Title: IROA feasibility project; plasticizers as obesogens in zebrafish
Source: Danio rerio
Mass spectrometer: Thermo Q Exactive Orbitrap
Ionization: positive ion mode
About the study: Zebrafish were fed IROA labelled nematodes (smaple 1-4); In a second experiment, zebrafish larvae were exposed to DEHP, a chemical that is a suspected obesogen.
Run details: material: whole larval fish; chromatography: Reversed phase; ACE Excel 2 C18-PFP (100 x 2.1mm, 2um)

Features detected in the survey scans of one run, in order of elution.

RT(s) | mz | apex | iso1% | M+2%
35 | 225.986 | 6.4e4 | - | -
35 | 263.933 | 6.2e4 | - | -
35 | 116.985 | 5.8e4 | - | -
35 | 154.030 | 4.0e4 | - | -
35 | 265.929 | 3.9e4 | - | -
35 | 155.513 | 3.8e4 | - | -
35 | 114.987 | 2.9e5 | - | -
35 | 97.029 | 2.7e5 | - | -
35 | 97.991 | 2.6e5 | - | -
35 | 94.545 | 2.5e5 | - | -
35 | 169.960 | 2.2e5 | - | -
35 | 92.541 | 2.2e5 | - | -
35 | 99.003 | 2.1e5 | - | -
35 | 74.531 | 2.0e5 | - | -
35 | 154.497 | 1.9e5 | - | -
35 | 265.014 | 1.6e5 | 18 | -
35 | 200.973 | 1.6e5 | 17 | 17
35 | 92.043 | 1.5e5 | - | -
35 | 80.016 | 1.3e5 | - | -
35 | 171.006 | 1.3e5 | - | -
35 | 190.002 | 1.3e5 | - | -
35 | 70.979 | 1.3e5 | - | -
35 | 126.998 | 1.2e5 | - | -
35 | 170.040 | 1.2e5 | - | -
35 | 93.015 | 1.2e5 | - | -
35 | 115.495 | 1.2e5 | - | -
35 | 123.483 | 1.2e5 | - | -
35 | 86.026 | 1.1e5 | - | -
35 | 224.989 | 9.8e4 | - | -
35 | 132.488 | 9.7e4 | - | -
35 | 124.978 | 8.8e4 | - | -
35 | 80.988 | 8.8e4 | - | -
35 | 250.938 | 8.7e4 | - | -
35 | 344.875 | 8.2e4 | - | -
35 | 130.492 | 7.7e4 | - | -
35 | 98.471 | 7.6e4 | - | -
35 | 119.014 | 6.7e4 | - | -
35 | 170.029 | 6.4e4 | - | -
35 | 142.977 | 6.3e4 | - | -
35 | 71.011 | 6.2e4 | - | -
35 | 181.987 | 6.2e4 | - | -
35 | 113.470 | 6.1e4 | - | -
35 | 127.503 | 5.9e4 | - | -
35 | 138.510 | 5.8e4 | - | -
36 | 102.535 | 3.1e5 | - | -
36 | 104.008 | 2.7e5 | - | -
36 | 71.029 | 2.5e5 | - | -
36 | 74.032 | 1.8e5 | - | -
36 | 147.516 | 1.8e5 | - | -
36 | 114.004 | 1.7e5 | - | -
36 | 273.954 | 1.5e5 | - | -
36 | 220.981 | 1.3e5 | - | -
36 | 124.500 | 1.3e5 | - | -
36 | 210.950 | 1.3e5 | - | -
36 | 123.014 | 1.2e5 | - | -
36 | 137.007 | 1.1e5 | - | -
36 | 173.030 | 1.1e5 | - | -
36 | 279.910 | 7.7e4 | - | -
36 | 138.986 | 7.1e4 | - | -
36 | 118.484 | 6.0e4 | - | -
36 | 163.003 | 5.9e4 | - | -
36 | 281.906 | 5.8e4 | - | -
36 | 118.984 | 3.1e5 | 11 | -
36 | 88.521 | 2.8e5 | - | -
36 | 169.975 | 2.6e5 | - | -
36 | 195.967 | 1.6e5 | - | -
36 | 151.994 | 1.5e5 | - | -
36 | 118.035 | 1.5e5 | - | -
36 | 126.983 | 1.4e5 | - | -
36 | 132.014 | 1.4e5 | - | -
36 | 131.481 | 1.3e5 | - | -
36 | 203.034 | 1.2e5 | - | -
36 | 100.529 | 1.1e5 | - | -
36 | 241.963 | 1.1e5 | - | -
36 | 93.024 | 1.1e5 | - | -
36 | 182.902 | 9.4e4 | - | -
36 | 186.018 | 9.0e4 | - | -
36 | 163.045 | 9.0e4 | - | -
36 | 261.005 | 8.6e4 | - | -
36 | 105.963 | 7.2e4 | - | -
36 | 204.027 | 5.6e4 | - | -
36 | 194.975 | 2.8e5 | - | -
36 | 211.002 | 1.8e5 | - | -
36 | 139.497 | 8.7e4 | - | -
36 | 167.977 | 8.4e4 | - | -
36 | 96.526 | 8.0e4 | - | -
36 | 140.486 | 7.9e4 | - | -
36 | 70.511 | 6.6e4 | - | -
36 | 114.478 | 5.1e4 | - | -
36 | 89.465 | 5.1e4 | - | -
36 | 119.001 | 1.2e5 | - | -
36 | 95.031 | 8.8e4 | - | -
36 | 146.980 | 7.2e4 | - | -
36 | 136.931 | 6.9e4 | - | -
36 | 97.526 | 5.5e4 | - | -
36 | 114.971 | 5.2e4 | - | -
36 | 139.018 | 4.9e4 | - | -
36 | 73.027 | 4.1e4 | - | -
36 | 197.926 | 4.1e4 | - | -
36 | 154.941 | 7.7e4 | - | -
36 | 154.967 | 6.3e4 | - | -
36 | 94.530 | 4.2e4 | - | -
36 | 107.476 | 3.9e4 | - | -
37 | 88.076 | 1.3e5 | - | -
37 | 200.996 | 4.4e4 | - | -
37 | 99.512 | 3.9e4 | - | -
37 | 98.984 | 1.7e5 | - | -
37 | 149.992 | 4.7e4 | - | -
37 | 170.505 | 4.1e4 | - | -
37 | 117.576 | 5.9e4 | - | -
38 | 201.992 | 2.9e5 | 5 | -
38 | 84.081 | 1.8e5 | - | -
38 | 115.086 | 1.6e5 | - | -
38 | 129.102 | 1.6e5 | - | -
38 | 231.065 | 1.3e5 | - | -
38 | 148.110 | 1.1e5 | - | -
38 | 173.997 | 1.0e5 | - | -
38 | 124.015 | 4.9e4 | - | -
38 | 204.956 | 1.0e5 | 17 | -
38 | 253.047 | 7.1e4 | - | -
38 | 124.037 | 6.7e4 | - | -
38 | 272.944 | 6.4e4 | - | -
38 | 96.042 | 4.6e4 | - | -
38 | 321.035 | 4.2e4 | - | -
38 | 170.957 | 1.8e5 | - | -
38 | 356.908 | 1.7e5 | - | -
38 | 155.079 | 1.7e5 | - | -
38 | 177.061 | 1.1e5 | - | -
38 | 194.945 | 6.1e4 | - | -
38 | 193.974 | 5.9e4 | - | -
38 | 200.958 | 5.3e4 | - | -
38 | 195.979 | 5.1e4 | - | -
38 | 560.869 | 3.7e4 | - | -
38 | 259.064 | 3.0e5 | 10 | -
38 | 156.948 | 1.9e5 | - | -
38 | 134.966 | 1.8e5 | - | -
38 | 216.922 | 1.5e5 | - | -
38 | 424.895 | 1.2e5 | - | -
38 | 463.026 | 9.5e4 | - | -
38 | 395.037 | 9.5e4 | - | -
38 | 185.068 | 8.9e4 | - | -
38 | 531.014 | 8.1e4 | - | -
38 | 372.882 | 7.2e4 | - | -
38 | 492.884 | 6.5e4 | - | -
38 | 218.920 | 5.6e4 | - | -
38 | 160.968 | 5.5e4 | - | -
38 | 224.936 | 5.1e4 | - | -
38 | 121.037 | 4.9e4 | - | -
38 | 598.999 | 4.9e4 | - | -
39 | 498.901 | 2.8e5 | 9 | -
39 | 566.887 | 2.2e5 | - | -
39 | 207.050 | 1.6e5 | 9 | -
39 | 702.861 | 1.3e5 | - | -
39 | 634.872 | 1.3e5 | - | -
39 | 343.024 | 9.9e4 | - | -
39 | 770.851 | 7.5e4 | - | -
39 | 275.037 | 6.1e4 | - | -
39 | 838.835 | 6.0e4 | - | -
39 | 440.869 | 6.0e4 | - | -
39 | 193.131 | 5.4e4 | - | -
39 | 118.972 | 5.4e4 | - | -
39 | 786.828 | 4.5e4 | - | -
39 | 210.977 | 3.9e4 | - | -
39 | 446.886 | 3.2e5 | - | -
39 | 190.911 | 2.0e5 | - | -
39 | 304.895 | 1.7e5 | - | -
39 | 514.876 | 1.4e5 | - | -
39 | 394.873 | 1.2e5 | - | -
39 | 236.906 | 1.2e5 | - | -
39 | 124.923 | 1.1e5 | - | -
39 | 582.861 | 1.1e5 | - | -
39 | 326.886 | 1.1e5 | - | -
39 | 80.948 | 1.0e5 | - | -
39 | 462.860 | 8.5e4 | - | -
39 | 650.848 | 6.9e4 | - | -
39 | 232.896 | 6.1e4 | - | -
39 | 105.042 | 6.1e4 | - | -
39 | 274.873 | 5.1e4 | - | -
39 | 79.990 | 4.6e4 | - | -
39 | 150.940 | 4.1e4 | - | -
39 | 530.846 | 3.9e4 | - | -
39 | 98.000 | 3.7e4 | - | -
39 | 268.027 | 1.0e5 | - | -
39 | 168.077 | 7.8e4 | - | -
39 | 172.922 | 5.1e4 | - | -
39 | 96.922 | 3.7e4 | - | -
39 | 164.920 | 1.7e5 | - | -
39 | 216.014 | 1.1e5 | - | -
39 | 194.032 | 9.8e4 | - | -
39 | 336.013 | 8.6e4 | - | -
39 | 180.894 | 6.8e4 | - | -
40 | 142.938 | 2.6e5 | - | -
40 | 277.077 | 1.6e5 | - | -
40 | 120.003 | 1.4e5 | - | -
40 | 124.584 | 8.5e4 | - | -
40 | 131.081 | 6.5e4 | - | -
40 | 255.978 | 5.1e4 | - | -
40 | 240.029 | 4.1e4 | - | -
40 | 150.014 | 2.4e5 | - | -
40 | 219.082 | 1.8e5 | - | -
40 | 235.057 | 1.1e5 | - | -
40 | 164.929 | 1.1e5 | - | -
40 | 239.069 | 8.1e4 | - | -
40 | 224.057 | 8.0e4 | - | -
40 | 115.579 | 7.3e4 | - | -
40 | 231.072 | 5.7e4 | - | -
40 | 352.908 | 5.2e4 | - | -
40 | 180.903 | 5.2e4 | - | -
40 | 165.987 | 4.8e4 | - | -
40 | 218.936 | 3.7e4 | - | -
40 | 142.948 | 3.2e5 | - | -
40 | 274.931 | 2.3e5 | - | -
40 | 196.954 | 1.6e5 | - | -
40 | 164.008 | 8.6e4 | - | -
40 | 175.471 | 1.1e5 | - | -
40 | 70.065 | 9.7e4 | - | -
40 | 287.032 | 8.6e4 | - | -
40 | 395.190 | 8.2e4 | - | -
40 | 283.018 | 8.0e4 | - | -
40 | 152.057 | 7.6e4 | - | -
40 | 151.052 | 7.5e4 | - | -
40 | 143.051 | 7.1e4 | - | -
40 | 200.013 | 6.9e4 | - | -
40 | 162.043 | 6.7e4 | - | -
40 | 158.922 | 6.3e4 | - | -
40 | 134.561 | 5.3e4 | - | -
40 | 153.555 | 4.0e4 | - | -
41 | 163.063 | 2.9e5 | 12 | -
41 | 145.487 | 2.8e5 | - | -
41 | 129.576 | 2.2e5 | - | -
41 | 271.059 | 1.7e5 | - | -
41 | 206.081 | 1.6e5 | - | -
41 | 151.087 | 1.5e5 | - | -
41 | 182.533 | 1.3e5 | - | -
41 | 157.073 | 1.3e5 | - | -
41 | 131.064 | 1.1e5 | - | -
41 | 133.544 | 1.0e5 | - | -
41 | 150.535 | 1.0e5 | - | -
41 | 186.101 | 9.3e4 | - | -
41 | 138.582 | 9.3e4 | - | -
41 | 147.989 | 7.8e4 | - | -
41 | 262.139 | 6.6e4 | - | -
41 | 172.952 | 5.9e4 | - | -
41 | 334.898 | 5.7e4 | - | -
41 | 104.075 | 5.4e4 | - | -
41 | 234.939 | 5.1e4 | - | -
41 | 373.208 | 5.0e4 | - | -
41 | 295.904 | 4.7e4 | - | -
41 | 145.097 | 4.4e4 | - | -
41 | 162.019 | 4.3e4 | - | -
41 | 146.068 | 4.1e4 | - | -
41 | 239.935 | 4.0e4 | - | -
41 | 130.509 | 4.0e4 | - | -
41 | 169.097 | 3.2e5 | - | -
41 | 197.988 | 3.0e5 | - | -
41 | 86.065 | 2.5e5 | - | -
41 | 155.043 | 2.4e5 | - | -
41 | 171.025 | 2.3e5 | - | -
41 | 136.931 | 1.9e5 | - | -
41 | 193.929 | 1.5e5 | - | -
41 | 269.975 | 1.4e5 | - | -
41 | 136.482 | 1.4e5 | - | -
41 | 203.129 | 1.3e5 | - | -
41 | 113.053 | 1.3e5 | - | -
41 | 236.927 | 1.3e5 | - | -
41 | 85.059 | 9.8e4 | - | -
41 | 128.006 | 9.7e4 | - | -
41 | 323.031 | 8.4e4 | - | -
41 | 87.055 | 8.3e4 | - | -
41 | 130.098 | 8.3e4 | - | -
41 | 156.994 | 6.7e4 | - | -
41 | 211.940 | 6.1e4 | - | -
41 | 284.078 | 5.9e4 | - | -
41 | 175.971 | 5.5e4 | - | -
41 | 180.029 | 5.5e4 | - | -
41 | 234.956 | 5.2e4 | - | -
41 | 107.493 | 4.6e4 | - | -
41 | 112.087 | 4.3e4 | - | -
41 | 164.957 | 4.3e4 | - | -
41 | 314.904 | 4.2e4 | - | -
41 | 191.999 | 4.1e4 | - | -
41 | 220.130 | 4.0e4 | - | -
41 | 255.069 | 3.8e4 | - | -
41 | 294.905 | 1.9e5 | - | -
41 | 70.065 | 1.6e5 | - | -
41 | 257.124 | 1.5e5 | - | -
41 | 158.092 | 8.1e4 | - | -
41 | 121.012 | 8.0e4 | - | -
41 | 218.983 | 7.2e4 | - | -
41 | 275.933 | 6.6e4 | - | -
41 | 252.917 | 6.5e4 | - | -
41 | 217.959 | 6.5e4 | - | -
41 | 213.978 | 6.2e4 | - | -
41 | 200.947 | 5.8e4 | - | -
41 | 241.974 | 5.6e4 | - | -
41 | 258.924 | 5.2e4 | - | -
41 | 207.005 | 3.8e4 | - | -
41 | 154.941 | 2.1e5 | - | -
41 | 148.004 | 1.9e5 | - | -
41 | 284.135 | 1.7e5 | 11 | -
41 | 227.113 | 1.4e5 | - | -
41 | 113.107 | 1.4e5 | - | -
41 | 329.942 | 1.2e5 | 18 | -
41 | 74.023 | 1.0e5 | - | -
41 | 100.988 | 7.7e4 | - | -
41 | 140.010 | 7.6e4 | - | -
42 | 216.062 | 2.4e5 | 5 | -
42 | 196.962 | 1.6e5 | - | -
42 | 116.011 | 1.5e5 | - | -
42 | 223.963 | 9.8e4 | - | -
42 | 176.962 | 8.1e4 | - | -
42 | 84.064 | 8.1e4 | - | -
42 | 229.906 | 7.8e4 | - | -
42 | 243.026 | 6.3e4 | - | -
42 | 295.079 | 3.9e4 | - | -
42 | 170.011 | 1.3e5 | - | -
42 | 220.093 | 1.1e5 | - | -
42 | 190.002 | 7.9e4 | - | -
42 | 145.061 | 7.7e4 | - | -
42 | 109.029 | 6.2e4 | - | -
42 | 237.057 | 4.7e4 | - | -
42 | 173.021 | 8.1e4 | - | -
42 | 289.161 | 4.8e4 | - | -
42 | 206.124 | 1.4e5 | - | -
42 | 101.071 | 1.3e5 | - | -
42 | 261.037 | 1.3e5 | - | -
42 | 231.028 | 9.2e4 | - | -
42 | 170.092 | 8.6e4 | - | -
42 | 232.139 | 5.9e4 | - | -
42 | 217.997 | 4.3e4 | - | -
43 | 131.930 | 1.7e5 | - | -
43 | 119.082 | 1.7e5 | - | -
43 | 148.073 | 1.5e5 | - | -
43 | 149.940 | 1.0e5 | - | -
43 | 190.082 | 8.6e4 | - | -
43 | 276.155 | 5.1e4 | - | -
43 | 174.007 | 4.4e4 | - | -
43 | 247.103 | 4.3e4 | - | -
43 | 191.040 | 3.9e4 | - | -
43 | 142.047 | 1.9e5 | - | -
43 | 204.017 | 5.4e4 | - | -
43 | 316.995 | 4.2e4 | - | -
43 | 185.032 | 4.2e4 | - | -
43 | 240.018 | 4.1e4 | - | -
43 | 246.156 | 4.1e4 | - | -
43 | 226.128 | 4.0e4 | - | -
43 | 241.023 | 3.8e4 | - | -
43 | 269.018 | 2.3e5 | - | -
43 | 187.000 | 9.0e4 | - | -
43 | 76.076 | 5.6e4 | - | -
43 | 219.026 | 5.2e4 | - | -
43 | 93.065 | 3.9e4 | - | -
43 | 145.049 | 2.7e5 | - | -
43 | 265.022 | 2.3e5 | - | -
43 | 186.634 | 1.1e5 | - | -
43 | 177.086 | 6.9e4 | - | -
43 | 168.006 | 6.7e4 | - | -
44 | 130.526 | 2.6e5 | - | -
44 | 132.065 | 2.0e5 | - | -
44 | 151.039 | 2.0e5 | 11 | -
44 | 128.023 | 8.9e4 | - | -
44 | 285.119 | 8.1e4 | - | -
44 | 280.995 | 5.1e4 | - | -
44 | 84.044 | 2.1e5 | - | -
44 | 89.035 | 1.5e5 | - | -
44 | 148.536 | 1.3e5 | - | -
44 | 140.033 | 1.1e5 | - | -
44 | 166.600 | 8.8e4 | 24 | -
44 | 119.018 | 7.3e4 | - | -
44 | 284.105 | 8.0e4 | - | -
44 | 167.092 | 6.7e4 | - | -
44 | 119.045 | 5.4e4 | - | -
44 | 188.613 | 5.3e4 | - | -
44 | 102.535 | 4.1e4 | - | -
44 | 104.045 | 3.7e4 | - | -
45 | 170.042 | 1.9e5 | - | -
45 | 234.108 | 1.7e5 | 10 | -
45 | 169.045 | 7.6e4 | - | -
45 | 181.605 | 4.6e4 | - | -
45 | 121.072 | 2.8e5 | - | -
45 | 142.976 | 1.5e5 | - | -
45 | 160.987 | 1.4e5 | - | -
45 | 184.003 | 1.0e5 | - | -
45 | 326.107 | 7.8e4 | - | -
45 | 157.537 | 6.7e4 | - | -
45 | 199.975 | 6.1e4 | - | -
45 | 177.062 | 5.0e4 | - | -
45 | 155.010 | 4.9e4 | - | -
45 | 149.057 | 4.8e4 | - | -
45 | 221.076 | 4.7e4 | - | -
45 | 145.577 | 3.9e4 | - | -
45 | 107.967 | 3.7e4 | - | -
45 | 261.119 | 1.1e5 | - | -
45 | 157.084 | 6.3e4 | - | -
45 | 166.542 | 5.2e4 | - | -
45 | 280.092 | 4.7e4 | - | -
45 | 102.091 | 5.4e4 | - | -
45 | 164.109 | 4.5e4 | - | -
45 | 113.071 | 4.2e4 | - | -
45 | 115.566 | 3.7e4 | - | -
